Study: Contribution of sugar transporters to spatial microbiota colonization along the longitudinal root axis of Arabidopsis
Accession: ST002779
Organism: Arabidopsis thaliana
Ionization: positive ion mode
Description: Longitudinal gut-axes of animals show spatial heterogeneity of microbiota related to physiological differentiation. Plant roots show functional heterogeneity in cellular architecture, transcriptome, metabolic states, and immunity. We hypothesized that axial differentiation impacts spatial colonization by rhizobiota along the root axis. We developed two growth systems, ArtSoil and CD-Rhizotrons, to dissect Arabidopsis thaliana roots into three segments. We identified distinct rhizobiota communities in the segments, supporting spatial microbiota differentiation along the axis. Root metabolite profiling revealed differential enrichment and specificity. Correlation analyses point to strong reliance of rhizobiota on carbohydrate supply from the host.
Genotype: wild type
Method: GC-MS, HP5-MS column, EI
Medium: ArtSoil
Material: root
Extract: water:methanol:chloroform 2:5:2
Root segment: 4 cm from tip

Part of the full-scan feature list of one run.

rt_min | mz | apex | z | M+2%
18.52 | 221.081 | 1.0e4 | 1 | 14
18.52 | 295.098 | 5.6e3 | 1 | 17
18.52 | 369.116 | 4.0e3 | 1 | 30
18.52 | 355.065 | 2.3e3 | - | -
18.52 | 282.047 | 2.2e3 | - | -
18.53 | 217.095 | 5.2e3 | - | -
18.63 | 217.092 | 4.2e3 | - | -
18.70 | 133.012 | 2.2e3 | - | -
18.77 | 165.123 | 3.6e3 | - | -
18.84 | 361.161 | 6.1e3 | 1 | 15
18.84 | 361.159 | 6.1e3 | 1 | 15
18.85 | 166.065 | 8.0e3 | 1 | 6
18.85 | 253.012 | 2.4e3 | - | -
18.88 | 133.013 | 2.3e3 | - | -
18.92 | 363.176 | 6.5e3 | 1 | 17
18.92 | 117.070 | 5.3e3 | - | -
18.92 | 97.099 | 4.7e3 | 1 | -
18.92 | 69.068 | 4.4e3 | - | -
18.92 | 157.066 | 4.2e3 | - | -
18.92 | 218.104 | 4.1e3 | - | -
18.92 | 83.083 | 3.8e3 | - | -
18.92 | 401.373 | 3.5e3 | 1 | -
18.92 | 257.097 | 3.5e3 | - | -
18.92 | 111.115 | 2.8e3 | - | -
18.92 | 155.085 | 2.8e3 | - | -
18.92 | 89.040 | 2.6e3 | - | -
18.92 | 61.010 | 2.3e3 | - | -
18.92 | 273.128 | 8.7e3 | 1 | 8
18.92 | 191.088 | 5.1e3 | 1 | -
18.92 | 319.150 | 4.4e3 | 1 | 17
18.92 | 93.036 | 3.1e3 | - | -
18.93 | 361.163 | 2.3e3 | - | -
18.97 | 78.031 | 5.3e3 | - | -
18.97 | 167.030 | 2.8e3 | - | -
18.99 | 200.106 | 3.3e3 | - | -
18.99 | 172.111 | 1.5e4 | - | -
18.99 | 84.079 | 1.1e4 | - | -
18.99 | 169.064 | 8.5e3 | - | -
18.99 | 243.115 | 7.6e3 | - | -
18.99 | 129.068 | 7.5e3 | - | -
18.99 | 191.087 | 6.3e3 | - | -
18.99 | 271.111 | 5.8e3 | - | -
18.99 | 319.150 | 5.7e3 | 1 | 14
18.99 | 189.072 | 5.5e3 | 1 | -
18.99 | 129.034 | 5.4e3 | - | -
18.99 | 103.054 | 5.0e3 | - | -
18.99 | 133.012 | 4.3e3 | - | -
18.99 | 157.065 | 3.2e3 | - | -
18.99 | 331.149 | 3.1e3 | - | -
18.99 | 82.065 | 3.0e3 | - | -
18.99 | 100.073 | 2.9e3 | - | -
18.99 | 173.111 | 2.7e3 | - | -
18.99 | 289.146 | 2.5e3 | - | -
18.99 | 229.103 | 2.4e3 | - | -
18.99 | 184.076 | 2.4e3 | - | -
18.99 | 305.134 | 2.8e3 | - | -
18.99 | 143.049 | 2.3e3 | - | -
19.00 | 131.033 | 5.8e3 | - | -
19.00 | 133.045 | 3.8e3 | - | -
19.01 | 415.029 | 1.9e4 | 1 | 28
19.01 | 266.996 | 1.7e4 | - | -
19.01 | 400.978 | 1.5e4 | 1 | 29
19.01 | 149.051 | 1.5e4 | - | -
19.01 | 326.964 | 1.2e4 | 1 | 24
19.01 | 369.113 | 1.2e4 | 1 | 25
19.01 | 324.982 | 1.0e4 | 1 | -
19.01 | 577.114 | 1.0e4 | 1 | 47
19.01 | 265.020 | 7.7e3 | - | -
19.01 | 398.998 | 6.7e3 | 1 | -
19.01 | 279.066 | 5.9e3 | 1 | -
19.01 | 489.048 | 5.1e3 | 1 | 33
19.01 | 458.963 | 4.4e3 | 1 | -
19.01 | 205.049 | 4.2e3 | - | -
19.01 | 359.057 | 3.9e3 | - | -
19.01 | 268.992 | 3.2e3 | - | -
19.01 | 433.076 | 3.0e3 | - | -
19.01 | 266.020 | 2.3e3 | - | -
19.01 | 487.065 | 2.3e3 | - | -
19.01 | 532.983 | 2.3e3 | 1 | -
19.01 | 535.960 | 2.3e3 | - | -
19.01 | 473.014 | 2.2e3 | 1 | -
19.01 | 460.947 | 6.3e3 | 1 | 35
19.01 | 474.996 | 5.8e3 | 1 | 32
19.01 | 339.034 | 5.1e3 | 1 | -
19.01 | 267.996 | 4.2e3 | - | -
19.01 | 145.083 | 3.3e3 | - | -
19.01 | 299.061 | 3.0e3 | 1 | -
19.01 | 225.041 | 2.9e3 | - | -
19.01 | 413.048 | 2.8e3 | - | -
19.01 | 248.983 | 2.8e3 | 1 | -
19.01 | 191.018 | 2.7e3 | - | -
19.02 | 78.030 | 4.8e3 | - | -
19.14 | 217.088 | 5.7e3 | - | -
19.15 | 133.012 | 2.3e3 | - | -
19.16 | 361.161 | 5.2e3 | 1 | 18
19.16 | 204.096 | 8.8e3 | 1 | 11
19.17 | 331.151 | 5.8e3 | 1 | 24
19.17 | 183.080 | 4.9e3 | - | -
19.17 | 169.066 | 2.7e3 | 1 | 15
19.17 | 189.072 | 2.6e3 | - | -
19.17 | 191.088 | 2.3e3 | - | -
19.17 | 217.098 | 8.8e3 | 1 | -
19.17 | 205.100 | 2.6e3 | - | -
19.17 | 233.097 | 2.3e3 | - | -
19.22 | 217.087 | 6.0e3 | - | -
19.22 | 371.290 | 8.0e3 | 1 | 9
19.22 | 372.291 | 2.3e3 | 1 | -
19.23 | 78.028 | 4.4e3 | - | -
19.26 | 78.032 | 4.7e3 | - | -
19.34 | 361.159 | 3.2e3 | - | -
19.34 | 341.014 | 2.9e3 | - | -
19.34 | 361.162 | 3.7e3 | - | -
19.35 | 254.110 | 2.6e3 | - | -
19.36 | 133.013 | 2.3e3 | - | -
19.40 | 221.080 | 8.2e3 | 1 | 12
19.40 | 295.098 | 4.3e3 | 1 | 16
19.40 | 369.116 | 3.1e3 | 1 | 29
19.46 | 204.096 | 3.8e3 | - | -
19.46 | 117.035 | 1.3e4 | 1 | 8
19.46 | 397.343 | 8.2e3 | 1 | 10
19.46 | 129.035 | 6.4e3 | - | -
19.46 | 412.363 | 2.8e3 | 1 | -
19.46 | 145.066 | 2.3e3 | - | -
19.47 | 133.012 | 2.3e3 | - | -
19.49 | 217.089 | 4.0e3 | - | -
19.50 | 78.029 | 4.8e3 | - | -
19.56 | 78.031 | 4.6e3 | - | -
19.57 | 133.017 | 2.4e3 | - | -
19.64 | 217.087 | 3.9e3 | - | -
19.69 | 78.032 | 4.6e3 | - | -
19.70 | 133.013 | 2.2e3 | - | -
19.72 | 190.998 | 2.3e3 | - | -
19.76 | 327.022 | 2.3e3 | 1 | -
19.84 | 118.995 | 7.0e3 | - | -
19.84 | 111.054 | 6.0e3 | - | -
19.84 | 350.144 | 4.9e3 | - | -
19.84 | 318.140 | 1.9e4 | - | -
19.84 | 201.099 | 1.8e4 | - | -
19.84 | 373.159 | 1.8e4 | - | -
19.84 | 175.050 | 1.7e4 | - | -
19.84 | 91.054 | 1.5e4 | - | -
19.84 | 304.143 | 1.4e4 | - | -
19.84 | 156.071 | 1.4e4 | - | -
19.84 | 228.122 | 1.4e4 | - | -
19.84 | 72.037 | 1.3e4 | - | -
19.84 | 140.061 | 1.2e4 | - | -
19.84 | 167.053 | 1.1e4 | - | -
19.84 | 377.155 | 1.1e4 | - | -
19.84 | 83.045 | 9.6e3 | - | -
19.84 | 375.167 | 9.2e3 | - | -
19.84 | 467.204 | 9.1e3 | 1 | 31
19.84 | 202.086 | 9.1e3 | - | -
19.84 | 154.073 | 8.5e3 | - | -
19.84 | 102.045 | 8.4e3 | - | -
19.84 | 187.072 | 7.5e3 | - | -
19.84 | 85.040 | 7.1e3 | - | -
19.84 | 270.104 | 6.3e3 | - | -
19.84 | 67.052 | 6.3e3 | - | -
19.84 | 378.159 | 6.2e3 | - | -
19.84 | 343.145 | 6.2e3 | - | -
19.84 | 78.032 | 6.1e3 | - | -
19.84 | 393.168 | 5.7e3 | - | -
19.84 | 449.192 | 5.5e3 | - | -
19.84 | 310.119 | 5.3e3 | 2 | -
19.84 | 287.107 | 5.0e3 | - | -
19.84 | 278.126 | 4.6e3 | - | -
19.84 | 323.144 | 4.4e3 | - | -
19.84 | 99.055 | 4.3e3 | - | -
19.84 | 213.074 | 4.1e3 | - | -
19.84 | 288.112 | 3.6e3 | - | -
19.84 | 70.032 | 3.6e3 | - | -
19.84 | 421.187 | 3.5e3 | - | -
19.84 | 382.168 | 3.5e3 | - | -
19.84 | 192.209 | 3.4e3 | - | -
19.84 | 315.121 | 3.4e3 | - | -
19.84 | 380.155 | 3.3e3 | - | -
19.84 | 456.203 | 3.1e3 | - | -
19.84 | 195.072 | 2.9e3 | - | -
19.84 | 417.143 | 2.9e3 | - | -
19.84 | 394.169 | 2.8e3 | - | -
19.84 | 395.175 | 2.7e3 | - | -
19.84 | 525.225 | 2.5e3 | - | -
19.84 | 392.166 | 2.5e3 | - | -
19.84 | 165.070 | 2.4e3 | - | -
19.84 | 100.026 | 2.3e3 | - | -
19.84 | 173.058 | 1.9e4 | 1 | -
19.84 | 177.068 | 1.8e4 | 1 | -
19.84 | 289.118 | 1.7e4 | 1 | -
19.84 | 145.064 | 1.6e4 | 1 | -
19.84 | 242.106 | 1.5e4 | - | -
19.84 | 134.011 | 1.5e4 | - | -
19.84 | 304.142 | 1.4e4 | - | -
19.84 | 76.028 | 1.4e4 | - | -
19.84 | 116.027 | 1.3e4 | - | -
19.84 | 256.088 | 1.3e4 | - | -
19.84 | 265.102 | 1.2e4 | 1 | -
19.84 | 134.043 | 1.2e4 | - | -
19.84 | 275.108 | 1.2e4 | 1 | -
19.84 | 77.023 | 1.2e4 | - | -
19.84 | 99.024 | 1.2e4 | - | -
19.84 | 239.055 | 1.2e4 | 1 | -
19.84 | 115.047 | 1.1e4 | - | -
19.84 | 101.003 | 1.1e4 | - | -
19.84 | 360.151 | 1.0e4 | - | -
19.84 | 135.025 | 9.7e3 | - | -
19.84 | 359.143 | 9.5e3 | - | -
19.84 | 433.194 | 9.5e3 | 1 | -
19.84 | 277.139 | 9.2e3 | - | -
19.84 | 481.218 | 9.1e3 | 1 | -
19.84 | 161.076 | 8.9e3 | - | -
19.84 | 61.011 | 8.5e3 | - | -
19.84 | 83.013 | 8.5e3 | - | -
19.84 | 335.146 | 8.3e3 | 1 | -
19.84 | 234.099 | 7.9e3 | - | -
19.84 | 97.029 | 7.0e3 | - | -
19.84 | 371.114 | 6.9e3 | - | -
19.84 | 381.166 | 6.9e3 | - | -
19.84 | 116.056 | 6.8e3 | - | -
19.84 | 379.155 | 6.3e3 | - | -
19.84 | 125.039 | 6.2e3 | - | -
19.84 | 263.102 | 6.1e3 | - | -
19.84 | 182.069 | 6.1e3 | - | -
19.84 | 114.044 | 5.8e3 | - | -
19.84 | 87.024 | 5.7e3 | - | -
19.84 | 225.047 | 5.7e3 | - | -
19.84 | 301.121 | 5.2e3 | - | -
19.84 | 87.058 | 5.1e3 | - | -
19.84 | 235.096 | 4.9e3 | - | -
19.84 | 368.160 | 4.8e3 | - | -
19.84 | 376.165 | 4.6e3 | - | -
19.84 | 565.258 | 4.6e3 | - | -
19.84 | 128.058 | 4.2e3 | - | -
19.84 | 269.096 | 4.0e3 | - | -
19.84 | 391.168 | 3.9e3 | - | -
19.84 | 60.030 | 3.7e3 | - | -
19.84 | 443.174 | 3.7e3 | - | -
19.84 | 372.113 | 3.5e3 | - | -
19.84 | 67.016 | 3.4e3 | - | -
19.84 | 176.050 | 3.4e3 | - | -
19.84 | 384.962 | 3.1e3 | - | -
19.84 | 65.037 | 3.0e3 | - | -
19.84 | 88.032 | 2.9e3 | - | -
19.84 | 82.073 | 2.8e3 | - | -
19.84 | 344.146 | 2.7e3 | - | -
19.84 | 406.167 | 2.6e3 | - | -
19.84 | 383.165 | 2.5e3 | - | -
19.84 | 330.139 | 2.4e3 | - | -
19.84 | 351.144 | 2.4e3 | - | -
19.84 | 653.127 | 2.3e3 | - | -
19.84 | 517.205 | 2.3e3 | - | -
19.84 | 311.119 | 2.3e3 | - | -
19.85 | 326.966 | 1.7e4 | 1 | -
19.85 | 208.030 | 1.5e4 | - | -
19.85 | 324.983 | 1.2e4 | 1 | -
19.85 | 209.027 | 1.1e4 | - | -
19.85 | 296.100 | 1.1e4 | - | -
19.85 | 367.152 | 1.1e4 | - | -
19.85 | 370.116 | 1.0e4 | - | -
19.85 | 265.020 | 9.4e3 | - | -
19.85 | 460.946 | 8.8e3 | 1 | 33
19.85 | 398.999 | 8.7e3 | - | -
19.85 | 297.097 | 7.5e3 | - | -
19.85 | 474.997 | 7.3e3 | 1 | 41
19.85 | 489.048 | 6.6e3 | 1 | 35
19.85 | 433.077 | 6.5e3 | - | -
19.85 | 578.116 | 5.5e3 | - | -
19.85 | 359.058 | 5.5e3 | - | -
19.85 | 458.965 | 5.3e3 | - | -
19.85 | 413.048 | 4.9e3 | - | -
19.85 | 651.130 | 4.3e3 | - | -
19.85 | 400.000 | 4.2e3 | - | -
19.85 | 579.114 | 4.0e3 | - | -
19.85 | 248.984 | 3.4e3 | - | -
19.85 | 266.023 | 3.3e3 | - | -
19.85 | 340.034 | 3.2e3 | - | -
19.85 | 299.069 | 3.1e3 | - | -
19.85 | 353.083 | 3.1e3 | - | -
19.85 | 532.981 | 3.0e3 | - | -
19.85 | 473.017 | 3.0e3 | - | -
19.85 | 459.967 | 2.7e3 | - | -
19.85 | 71.021 | 2.7e3 | - | -
19.85 | 487.066 | 2.7e3 | - | -
19.85 | 577.114 | 8.9e3 | - | -
19.85 | 339.034 | 8.0e3 | - | -
19.85 | 534.963 | 6.1e3 | - | -
19.85 | 284.044 | 4.6e3 | - | -
19.85 | 652.131 | 3.3e3 | - | -
19.85 | 414.051 | 2.3e3 | - | -
19.85 | 536.959 | 2.2e3 | - | -
19.86 | 197.062 | 4.7e3 | - | -
19.89 | 284.119 | 8.9e3 | - | -
19.90 | 285.119 | 2.4e3 | - | -
19.97 | 78.031 | 4.7e3 | - | -
19.98 | 327.024 | 2.7e3 | - | -
19.98 | 362.160 | 2.4e3 | - | -
19.99 | 327.016 | 2.3e3 | - | -
20.00 | 218.098 | 2.4e3 | - | -
20.04 | 117.034 | 3.2e3 | - | -
20.05 | 129.033 | 2.5e3 | - | -
20.11 | 327.023 | 2.6e3 | - | -
20.12 | 217.090 | 5.7e3 | - | -
20.12 | 217.089 | 6.4e3 | - | -
20.19 | 327.022 | 2.7e3 | - | -
20.22 | 221.080 | 6.9e3 | 1 | 15
20.22 | 369.113 | 3.0e3 | - | -
20.23 | 295.095 | 3.3e3 | - | -
20.23 | 133.011 | 2.8e3 | - | -
20.23 | 327.025 | 3.0e3 | - | -
20.25 | 127.021 | 2.4e3 | - | -
20.28 | 133.016 | 2.8e3 | - | -
20.32 | 133.012 | 3.3e3 | - | -
20.32 | 209.025 | 3.3e3 | - | -
20.32 | 327.016 | 2.7e3 | - | -
20.33 | 217.090 | 5.7e3 | - | -
20.33 | 133.042 | 2.2e3 | - | -
20.34 | 399.320 | 3.3e3 | 1 | -
20.37 | 327.025 | 3.0e3 | - | -
20.40 | 217.091 | 5.9e3 | - | -
20.40 | 133.014 | 3.4e3 | - | -
20.41 | 242.091 | 4.1e3 | - | -
20.43 | 217.086 | 5.7e3 | - | -
20.43 | 135.059 | 3.0e3 | - | -
20.44 | 283.043 | 2.6e3 | - | -
20.45 | 70.075 | 2.5e3 | - | -
20.46 | 185.112 | 9.5e3 | - | -
20.46 | 71.083 | 2.8e3 | - | -
20.46 | 129.034 | 1.3e4 | 1 | -
20.46 | 245.106 | 5.1e3 | - | -
20.46 | 227.120 | 3.0e3 | - | -
20.46 | 203.089 | 2.6e3 | - | -
20.46 | 279.120 | 2.3e3 | - | -
20.46 | 306.136 | 2.3e3 | - | -
20.46 | 129.068 | 1.6e4 | - | -
20.46 | 319.149 | 1.5e4 | 1 | 14
20.46 | 103.054 | 1.1e4 | 1 | -
20.46 | 205.098 | 1.0e4 | - | -
20.46 | 189.071 | 9.4e3 | - | -
20.46 | 332.151 | 8.9e3 | - | -
20.46 | 117.034 | 7.4e3 | - | -
20.46 | 155.080 | 6.8e3 | - | -
20.46 | 133.011 | 6.7e3 | - | -
20.46 | 229.102 | 5.6e3 | - | -
20.46 | 305.134 | 5.6e3 | - | -
20.46 | 133.042 | 4.9e3 | - | -
20.46 | 221.080 | 4.9e3 | 1 | 12
20.46 | 333.150 | 4.7e3 | 1 | -
20.46 | 157.064 | 4.6e3 | - | -
20.46 | 435.175 | 4.3e3 | 1 | 26
20.46 | 206.095 | 3.6e3 | - | -
20.46 | 230.107 | 3.4e3 | - | -
20.46 | 365.156 | 3.4e3 | 1 | -
20.46 | 345.128 | 3.4e3 | - | -
20.46 | 327.019 | 3.3e3 | - | -
20.46 | 81.031 | 3.0e3 | - | -
20.46 | 463.207 | 2.9e3 | 1 | 30
20.46 | 451.202 | 2.9e3 | 1 | 28
20.46 | 203.086 | 2.8e3 | - | -
20.46 | 257.096 | 2.7e3 | 1 | -
20.46 | 290.146 | 2.6e3 | - | -
20.46 | 231.095 | 2.5e3 | - | -
20.46 | 89.039 | 2.5e3 | - | -
20.46 | 279.117 | 2.4e3 | - | -
20.46 | 241.101 | 2.4e3 | - | -
20.47 | 143.050 | 3.8e3 | - | -
20.47 | 291.121 | 3.7e3 | - | -
20.47 | 69.029 | 3.3e3 | - | -
20.47 | 233.096 | 2.7e3 | - | -
20.47 | 259.110 | 2.7e3 | - | -
20.47 | 283.043 | 2.6e3 | - | -
20.47 | 190.073 | 2.6e3 | - | -
20.50 | 133.011 | 3.0e3 | - | -
20.52 | 327.018 | 3.4e3 | - | -
20.55 | 204.095 | 1.4e4 | 1 | 13
20.55 | 494.207 | 2.8e3 | 1 | -
20.55 | 271.109 | 2.3e3 | 1 | -
20.55 | 283.045 | 2.3e3 | - | -
20.55 | 217.096 | 1.1e4 | - | -
20.55 | 218.100 | 3.0e3 | - | -
20.55 | 494.212 | 2.3e3 | 1 | -
20.57 | 327.018 | 3.5e3 | - | -
20.60 | 117.034 | 1.2e4 | 1 | -
20.60 | 425.370 | 5.7e3 | 1 | 9
20.60 | 129.034 | 5.6e3 | - | -
20.60 | 440.394 | 2.5e3 | 1 | -
20.60 | 361.159 | 8.2e3 | 1 | -
20.61 | 127.022 | 2.4e3 | - | -
20.62 | 133.012 | 4.1e3 | - | -
20.62 | 190.996 | 3.9e3 | - | -
20.62 | 398.998 | 5.2e3 | 1 | -
20.62 | 267.997 | 4.4e3 | - | -
20.62 | 577.112 | 3.8e3 | 1 | -
20.62 | 133.044 | 3.5e3 | - | -
20.62 | 225.038 | 2.7e3 | - | -
20.62 | 205.091 | 2.5e3 | - | -
20.63 | 415.028 | 1.4e4 | 1 | 31
20.63 | 266.996 | 1.4e4 | - | -
20.63 | 369.113 | 1.3e4 | 1 | 24
20.63 | 149.051 | 1.3e4 | 1 | -
20.63 | 324.982 | 7.9e3 | 1 | -
20.63 | 474.995 | 4.9e3 | 1 | 35
